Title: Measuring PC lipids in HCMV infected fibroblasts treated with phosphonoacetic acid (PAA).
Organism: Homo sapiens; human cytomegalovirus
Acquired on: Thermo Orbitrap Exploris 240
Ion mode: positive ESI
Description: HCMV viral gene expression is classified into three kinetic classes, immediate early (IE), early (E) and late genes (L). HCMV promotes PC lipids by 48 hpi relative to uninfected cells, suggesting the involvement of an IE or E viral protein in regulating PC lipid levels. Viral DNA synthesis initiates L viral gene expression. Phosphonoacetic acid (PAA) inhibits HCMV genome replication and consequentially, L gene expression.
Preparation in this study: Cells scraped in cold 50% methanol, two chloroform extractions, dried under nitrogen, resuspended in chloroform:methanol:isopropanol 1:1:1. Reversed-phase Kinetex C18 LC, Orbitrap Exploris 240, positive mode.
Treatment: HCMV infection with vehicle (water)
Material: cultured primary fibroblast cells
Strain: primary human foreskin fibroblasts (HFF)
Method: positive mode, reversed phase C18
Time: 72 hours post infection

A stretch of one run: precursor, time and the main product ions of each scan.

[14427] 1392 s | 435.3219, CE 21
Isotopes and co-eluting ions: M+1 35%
above 50% of base peak at m/z 51.0092 54.0801 57.9660 82.8969 83.8671 101.0693 101.1201 115.0875 124.1589 135.0539 169.0613 181.1301 199.2503 226.0960 261.0873.

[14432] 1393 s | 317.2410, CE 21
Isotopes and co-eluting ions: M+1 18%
4-15% at m/z 145.0265.
15-50% at m/z 190.9698 313.8703.
above 50% of base peak at m/z 102.1278 203.0856.

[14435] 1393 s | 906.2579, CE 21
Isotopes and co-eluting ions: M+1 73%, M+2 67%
4-15% at m/z 202.7734 237.9165 241.7287 335.9766 419.7299 512.0925 600.4754 687.9013.
15-50% at m/z 355.0698 359.0283 407.3711 528.8135 556.8422 803.0704.
above 50% of base peak at m/z 203.0852 906.2571.

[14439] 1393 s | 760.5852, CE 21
4-15% at m/z 149.0449 281.0517 343.0168 356.0712 357.0673 359.0290 361.0281 415.0366 417.0371 423.6984 505.1066.
15-50% at m/z 221.0841 299.0622 300.0616 301.0593 355.0700.
above 50% of base peak at m/z 184.0733 760.5804.

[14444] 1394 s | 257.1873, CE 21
4-15% at m/z 257.1524.
15-50% at m/z 257.0488.
above 50% of base peak at m/z 257.1871 257.2665.

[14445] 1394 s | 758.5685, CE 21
4-15% at m/z 416.0379 430.0910 504.1095.
15-50% at m/z 149.0448 184.0732 203.0855 221.0844 239.0948 281.0508 300.0632 341.0185 355.0704 359.0285 415.0363 429.0875 503.1068 758.5675.
above 50% of base peak at m/z 299.0614.

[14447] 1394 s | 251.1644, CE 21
15-50% at m/z 98.8667 110.0240 170.2046.
above 50% of base peak at m/z 203.0855 251.1641.

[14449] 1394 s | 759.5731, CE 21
15-50% at m/z 149.0448 167.0555 184.0731 239.0952 282.0513 356.0710 360.0298 415.0375 417.0359 429.0890 430.0895.
above 50% of base peak at m/z 221.0846 281.0508 299.0618 300.0627 355.0701 359.0284 416.0364.

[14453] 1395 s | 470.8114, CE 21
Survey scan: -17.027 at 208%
15-50% at m/z 56.0315 70.0358 73.9538 240.1965 408.7861.
above 50% of base peak at m/z 203.0854.

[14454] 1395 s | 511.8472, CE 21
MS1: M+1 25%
above 50% of base peak at m/z 59.4307 60.9530 66.6511 78.1037 87.3398 87.3431 88.2431 91.3174 139.1951 143.3812 190.5583 231.9512.

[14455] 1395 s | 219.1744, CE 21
4-15% at m/z 74.0913.
15-50% at m/z 202.0774.
above 50% of base peak at m/z 219.1741.

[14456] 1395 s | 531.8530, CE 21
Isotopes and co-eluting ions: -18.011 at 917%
15-50% at m/z 60.9283 118.1096 138.1208 203.0836 438.5182 521.3245.
above 50% of base peak at m/z 202.0776.

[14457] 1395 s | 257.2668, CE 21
4-15% at m/z 167.0450 168.8438.
15-50% at m/z 202.0777.
above 50% of base peak at m/z 257.2669.

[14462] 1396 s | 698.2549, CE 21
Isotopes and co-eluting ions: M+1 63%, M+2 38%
15-50% at m/z 126.0699 203.0856 212.1289 213.1459 225.0435 255.8766 295.1041 303.8746 318.0856 369.1211 390.4392 489.4028 509.6206.
above 50% of base peak at m/z 202.0776 221.0845 698.2535.

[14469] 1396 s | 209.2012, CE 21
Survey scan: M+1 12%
15-50% at m/z 109.9615 114.1223 184.1903 187.2292 203.0853.
above 50% of base peak at m/z 202.0776.

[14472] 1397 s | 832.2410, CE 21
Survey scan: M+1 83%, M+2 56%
4-15% at m/z 104.0918 115.0164 146.9800 203.0816 239.0952 281.0518 415.0363 503.1082 606.8161 774.3096.
15-50% at m/z 202.0778 221.0843 299.0628.
above 50% of base peak at m/z 355.0700 832.2400.

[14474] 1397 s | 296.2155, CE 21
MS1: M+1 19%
4-15% at m/z 51.9669 87.0733 90.9767 173.9872.
15-50% at m/z 125.1072 202.0778 207.1858.
above 50% of base peak at m/z 296.2154.

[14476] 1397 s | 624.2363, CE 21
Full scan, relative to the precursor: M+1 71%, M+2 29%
15-50% at m/z 79.0431 92.1243 137.8167 143.1309 179.8809 203.0849 221.0845 225.0441 239.0947 274.8516 279.7627 349.2843 405.3227 478.1954 564.0843 613.7368.
above 50% of base peak at m/z 202.0775 624.2352.

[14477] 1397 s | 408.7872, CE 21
15-50% at m/z 80.0841 144.0123 203.0828 241.3029 308.8099 310.3494 318.7919 320.8645 394.8249.
above 50% of base peak at m/z 202.0775.

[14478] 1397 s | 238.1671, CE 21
4-15% at m/z 124.9630.
15-50% at m/z 131.0855 132.0889 202.0776.
above 50% of base peak at m/z 238.1669.

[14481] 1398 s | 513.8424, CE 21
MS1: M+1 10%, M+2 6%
15-50% at m/z 55.9830 117.9555 118.9326 300.8661 427.4536 430.0276.
above 50% of base peak at m/z 203.0863.

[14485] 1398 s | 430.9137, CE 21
15-50% at m/z 85.9500 89.9412 125.0344 127.9127 142.9287 177.1420 184.1638 250.1110 283.2299.
above 50% of base peak at m/z 98.9844 158.9642.

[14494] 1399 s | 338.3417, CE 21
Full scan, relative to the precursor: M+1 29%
4-15% at m/z 67.9337 71.9251 80.0514 218.2260.
above 50% of base peak at m/z 338.3416.

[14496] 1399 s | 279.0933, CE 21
4-15% at m/z 58.0344 71.0857 212.1559 233.8099 265.7778.
15-50% at m/z 167.0338.
above 50% of base peak at m/z 149.0232 279.0931.

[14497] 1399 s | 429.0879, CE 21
15-50% at m/z 60.9018 98.9906 129.0548 143.8885 225.0738.
above 50% of base peak at m/z 359.0295 429.0880.

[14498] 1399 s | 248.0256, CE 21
4-15% at m/z 58.9276 64.0075.
15-50% at m/z 174.9728.
above 50% of base peak at m/z 248.0253.

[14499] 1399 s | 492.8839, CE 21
4-15% at m/z 79.9805 101.1259 124.1551 140.1517 468.4248.
above 50% of base peak at m/z 102.1277 203.0858.

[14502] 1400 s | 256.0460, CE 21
4-15% at m/z 71.9280 131.1198 155.8377 230.9127.
15-50% at m/z 203.0858.
above 50% of base peak at m/z 194.0094 256.0460.

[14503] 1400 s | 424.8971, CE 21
15-50% at m/z 54.0194 58.0901 77.9836 132.8918 139.0720 379.2857.
above 50% of base peak at m/z 158.9641 288.9225 424.8946.

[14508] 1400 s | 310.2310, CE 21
4-15% at m/z 69.8992 81.0026 140.0239 143.9970 165.9315 251.2901 292.0198.
15-50% at m/z 125.1077 207.1859.
above 50% of base peak at m/z 203.0851 310.2310.

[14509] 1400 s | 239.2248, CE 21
15-50% at m/z 50.9129 64.9072 82.0174 89.0598 180.1665.
above 50% of base peak at m/z 102.1279.

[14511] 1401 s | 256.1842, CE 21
below 4% at m/z 68.0459 84.1176 220.7439.
4-15% at m/z 194.0095.
above 50% of base peak at m/z 256.1841.

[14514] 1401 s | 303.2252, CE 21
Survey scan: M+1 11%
15-50% at m/z 74.9701 86.1067 95.0305 133.8387.
above 50% of base peak at m/z 102.1278.

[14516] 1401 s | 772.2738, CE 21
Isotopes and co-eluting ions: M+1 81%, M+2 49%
above 50% of base peak at m/z 86.9480 178.8426 295.1034 436.1358 562.0513 586.0250 772.2725.

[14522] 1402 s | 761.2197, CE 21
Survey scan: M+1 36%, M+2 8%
4-15% at m/z 83.9775 100.8828 184.0564 222.1689 299.0598 322.1846 341.7162 412.3619 415.8423 416.0412 661.8153.
above 50% of base peak at m/z 184.0733 761.2220.

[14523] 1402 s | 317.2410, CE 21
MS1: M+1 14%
15-50% at m/z 54.4485 78.4454 85.2991 178.5614 256.7631 293.2672.
above 50% of base peak at m/z 102.1277.

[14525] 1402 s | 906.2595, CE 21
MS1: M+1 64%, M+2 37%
15-50% at m/z 146.8841 155.8595 236.2988 266.8139 341.0203 355.0706 369.8039 429.0900 682.9735.
above 50% of base peak at m/z 203.0857 906.2614.

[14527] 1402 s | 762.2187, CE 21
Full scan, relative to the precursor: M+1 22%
15-50% at m/z 91.9628 114.9446 295.3327 426.3875 458.5376.
above 50% of base peak at m/z 184.0737 762.2179.

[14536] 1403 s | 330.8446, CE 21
above 50% of base peak at m/z 110.8412 110.8783 227.0409 330.8441.

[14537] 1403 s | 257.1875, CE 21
4-15% at m/z 67.9220 146.1124 170.2030 195.0123 212.8718.
above 50% of base peak at m/z 257.1879.

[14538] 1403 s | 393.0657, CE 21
15-50% at m/z 59.0341 63.9866 90.0744 346.2820 379.9863.
above 50% of base peak at m/z 149.0234 150.0266 393.0662.

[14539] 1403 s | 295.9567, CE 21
4-15% at m/z 113.0809 137.0213 168.0157 205.9015.
15-50% at m/z 90.9767 295.9577.
above 50% of base peak at m/z 125.1073 207.1853.

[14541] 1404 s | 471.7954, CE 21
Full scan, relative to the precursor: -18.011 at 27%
above 50% of base peak at m/z 59.9965 110.0359 197.8256 220.1648 275.7416 433.1498.

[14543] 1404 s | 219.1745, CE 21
4-15% at m/z 87.0055 106.9486 111.0783 143.8840.
above 50% of base peak at m/z 219.1742.

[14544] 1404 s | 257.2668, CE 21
4-15% at m/z 129.8963 151.0793 178.9389 223.2556.
15-50% at m/z 203.0851.
above 50% of base peak at m/z 257.2670.

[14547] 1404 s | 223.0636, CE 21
15-50% at m/z 50.0576 79.9834 149.0232.
above 50% of base peak at m/z 223.0636.

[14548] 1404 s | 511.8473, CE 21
above 50% of base peak at m/z 59.0135 114.9562 154.8964 177.9088 235.1313 487.0072.

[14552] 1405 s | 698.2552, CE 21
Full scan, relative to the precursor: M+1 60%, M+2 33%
15-50% at m/z 100.1088 145.9568 196.9693 200.2138 221.0843 223.9307 239.0953 288.3289 295.1030 420.4633.
above 50% of base peak at m/z 698.2565.

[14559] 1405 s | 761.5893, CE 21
15-50% at m/z 171.9987 184.0735 283.0477 300.0623 423.4289 451.6840 761.5870.
above 50% of base peak at m/z 203.0852.

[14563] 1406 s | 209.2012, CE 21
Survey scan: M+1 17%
below 4% at m/z 110.1487 140.0668 149.0228 181.8565.
above 50% of base peak at m/z 209.2012.

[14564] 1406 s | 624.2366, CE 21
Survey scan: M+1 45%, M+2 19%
15-50% at m/z 123.9943 139.8165 164.0030 194.2153 221.0861 221.9208 294.0385 295.1046 329.0663 346.2042.
above 50% of base peak at m/z 239.0948 624.2360.

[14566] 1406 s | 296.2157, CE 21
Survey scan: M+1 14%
4-15% at m/z 90.9766 228.0383.
15-50% at m/z 125.1073 207.1856.
above 50% of base peak at m/z 296.2155.

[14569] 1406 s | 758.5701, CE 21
4-15% at m/z 300.0620 344.9748 416.0352 504.1052 758.5690.
15-50% at m/z 149.0450 184.0735 221.0845 225.0428 239.0948 341.0184 355.0703 359.0285 415.0371 429.0889 503.1059.
above 50% of base peak at m/z 281.0509 299.0618.

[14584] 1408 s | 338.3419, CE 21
4-15% at m/z 69.8851 83.9330 133.0389 202.0654 251.0341 251.7359 286.8251 295.9688.
above 50% of base peak at m/z 338.3417.

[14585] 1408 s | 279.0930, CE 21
4-15% at m/z 55.8985 58.9500 59.0647 109.9015 113.0324 116.0669 127.0285 179.7847 223.0761 251.0705.
15-50% at m/z 57.0700 167.0342 202.0776.
above 50% of base peak at m/z 149.0232 279.0927.

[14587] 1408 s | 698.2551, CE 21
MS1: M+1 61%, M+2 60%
15-50% at m/z 77.9463 109.9063 160.0537 182.2108 203.0838 243.1240 253.0646 329.8974.
above 50% of base peak at m/z 202.0775.

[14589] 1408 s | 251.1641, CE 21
4-15% at m/z 51.0775 102.8801 162.0361 175.1769.
15-50% at m/z 203.0849 223.0751.
above 50% of base peak at m/z 202.0779 251.1645.

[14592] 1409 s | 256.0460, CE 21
4-15% at m/z 167.1972.
15-50% at m/z 202.0777.
above 50% of base peak at m/z 194.0092 256.0456.

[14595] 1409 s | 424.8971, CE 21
4-15% at m/z 129.0603 136.1645 345.3320 363.6821.
15-50% at m/z 158.9643 274.0579 357.2595 424.8965.
above 50% of base peak at m/z 202.0779.

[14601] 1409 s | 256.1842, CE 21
below 4% at m/z 84.9572 112.9041 121.8630 158.8853 159.8446.
4-15% at m/z 194.0092 202.0780.
above 50% of base peak at m/z 256.1841.

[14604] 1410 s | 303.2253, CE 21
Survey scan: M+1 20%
15-50% at m/z 203.0854 227.2255.
above 50% of base peak at m/z 102.1277 202.0779.

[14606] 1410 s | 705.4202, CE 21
15-50% at m/z 90.8773 124.0971 184.0740 193.8825 203.0839 270.0962 462.9243.
above 50% of base peak at m/z 202.0783.

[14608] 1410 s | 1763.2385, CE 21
15-50% at m/z 173.4194 198.1712 202.1439 206.6119 271.3587 382.4667 583.1590 738.7189 984.3466 1111.2162 1181.3632 1386.8862.
above 50% of base peak at m/z 202.0781.

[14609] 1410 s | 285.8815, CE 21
15-50% at m/z 90.9767 129.0685 148.1706 209.9344 250.0036.
above 50% of base peak at m/z 202.0778.

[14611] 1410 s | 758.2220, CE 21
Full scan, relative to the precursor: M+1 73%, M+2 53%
below 4% at m/z 225.0434 271.9726 429.0558.
4-15% at m/z 149.0447 167.0556 184.0736 221.0846 239.0947 281.0509 341.0180 344.9753 355.0694 415.0367 429.0891 503.1060.
15-50% at m/z 299.0617 359.0291.
above 50% of base peak at m/z 758.2218.

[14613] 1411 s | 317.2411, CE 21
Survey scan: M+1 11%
15-50% at m/z 96.0327 299.1631.
above 50% of base peak at m/z 102.1278.

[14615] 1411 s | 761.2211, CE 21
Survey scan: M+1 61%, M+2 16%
4-15% at m/z 114.9639 127.1388 141.1009 142.0197 195.9808 241.7601 300.0616 301.0580 308.2664 372.3912 734.0699.
above 50% of base peak at m/z 184.0734 761.2200.

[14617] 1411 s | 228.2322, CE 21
4-15% at m/z 124.0504 158.0928.
above 50% of base peak at m/z 228.2322.

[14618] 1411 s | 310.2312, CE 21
4-15% at m/z 56.8970.
15-50% at m/z 125.1074 221.0972.
above 50% of base peak at m/z 207.1858 310.2312.

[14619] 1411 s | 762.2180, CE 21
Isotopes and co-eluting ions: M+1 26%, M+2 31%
15-50% at m/z 101.9367 133.9875 185.0770 191.0111 200.0371 219.8966 376.6951 443.2786 562.6694.
above 50% of base peak at m/z 184.0734 762.2176.

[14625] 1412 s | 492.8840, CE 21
4-15% at m/z 55.0226 104.0685 146.1567 152.1687 206.0763 219.9135 354.3655 433.2483 443.2382 473.4199.
15-50% at m/z 158.9639 334.0363.
above 50% of base peak at m/z 102.1278.

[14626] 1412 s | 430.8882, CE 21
15-50% at m/z 98.9842 150.8657 208.9529 304.7120 373.4106.
above 50% of base peak at m/z 158.9642.

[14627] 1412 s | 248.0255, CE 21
4-15% at m/z 114.1143 122.0747 125.0135 165.7980.
15-50% at m/z 174.9730.
above 50% of base peak at m/z 248.0257.

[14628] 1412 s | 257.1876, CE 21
4-15% at m/z 70.9292 238.2865.
above 50% of base peak at m/z 257.1877.
